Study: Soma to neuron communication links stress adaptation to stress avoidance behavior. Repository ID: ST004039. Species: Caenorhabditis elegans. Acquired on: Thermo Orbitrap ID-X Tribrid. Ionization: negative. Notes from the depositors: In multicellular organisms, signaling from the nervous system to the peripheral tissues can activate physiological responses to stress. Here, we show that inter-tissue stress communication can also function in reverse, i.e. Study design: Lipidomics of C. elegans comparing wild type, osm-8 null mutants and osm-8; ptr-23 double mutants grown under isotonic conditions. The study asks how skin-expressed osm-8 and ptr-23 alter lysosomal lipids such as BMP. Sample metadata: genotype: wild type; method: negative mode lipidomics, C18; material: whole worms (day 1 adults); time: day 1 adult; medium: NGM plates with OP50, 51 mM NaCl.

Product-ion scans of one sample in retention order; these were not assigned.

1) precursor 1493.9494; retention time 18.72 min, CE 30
{"masses": [152.9955, 275.2028, 277.2170, 279.2313, 303.2334, 305.2489, 415.2266, 439.2257, 441.2464, 457.2352, 566.2921, 717.4529, 719.4676, 1493.9556], "heights": [100, 22, 62, 52, 93, 21, 12, 43, 12, 12, 11, 20, 17, 23]}

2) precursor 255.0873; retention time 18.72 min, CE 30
{"masses": [248.8590], "heights": [100]}

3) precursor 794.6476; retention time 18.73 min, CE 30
{"masses": [97.0662, 100.9334, 101.9341, 129.0201, 129.0548, 158.9753, 159.0670, 159.9764, 664.6265], "heights": [4, 100, 4, 7, 7, 71, 6, 3, 4]}

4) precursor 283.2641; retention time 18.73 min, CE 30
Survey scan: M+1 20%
{"masses": [201.0254, 283.2641], "heights": [1, 100]}

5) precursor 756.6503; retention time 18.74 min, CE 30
{"masses": [121.0294, 383.3534, 426.3959, 438.3958, 696.6510, 697.6546], "heights": [100, 8, 6, 4, 64, 8]}

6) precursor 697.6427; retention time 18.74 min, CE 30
{"masses": [383.3590, 384.3546, 392.3911, 393.3920, 394.3945, 395.3985, 412.3916, 426.3981, 427.3994, 439.4000, 607.6129, 635.6169, 636.6215, 637.6244], "heights": [9, 17, 7, 15, 13, 9, 8, 8, 9, 9, 8, 11, 18, 100]}

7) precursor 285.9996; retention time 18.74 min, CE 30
{"masses": [59.0138, 66.9178, 86.0667, 166.0829, 204.2370], "heights": [100, 23, 21, 21, 22]}

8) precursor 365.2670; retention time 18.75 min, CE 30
{"masses": [57.9150, 59.0139, 82.0382, 283.2638], "heights": [22, 19, 19, 100]}

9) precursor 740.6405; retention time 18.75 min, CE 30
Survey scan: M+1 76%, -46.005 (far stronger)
{"masses": [152.9961, 232.6054, 438.4008, 664.6191], "heights": [100, 61, 77, 91]}

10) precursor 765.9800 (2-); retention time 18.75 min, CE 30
{"masses": [152.9958, 167.5072, 167.5257, 287.8265, 289.2190, 291.2353, 303.2334, 305.2478, 311.5263, 1507.0168], "heights": [19, 12, 12, 11, 23, 14, 100, 25, 13, 16]}

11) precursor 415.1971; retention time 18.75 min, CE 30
{"masses": [58.8497, 59.0139, 63.7155, 74.4193, 87.0093, 129.6378, 144.1219], "heights": [22, 100, 27, 26, 35, 23, 21]}

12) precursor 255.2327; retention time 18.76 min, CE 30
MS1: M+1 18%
{"masses": [87.0085, 173.0457, 255.2327], "heights": [1, 1, 100]}
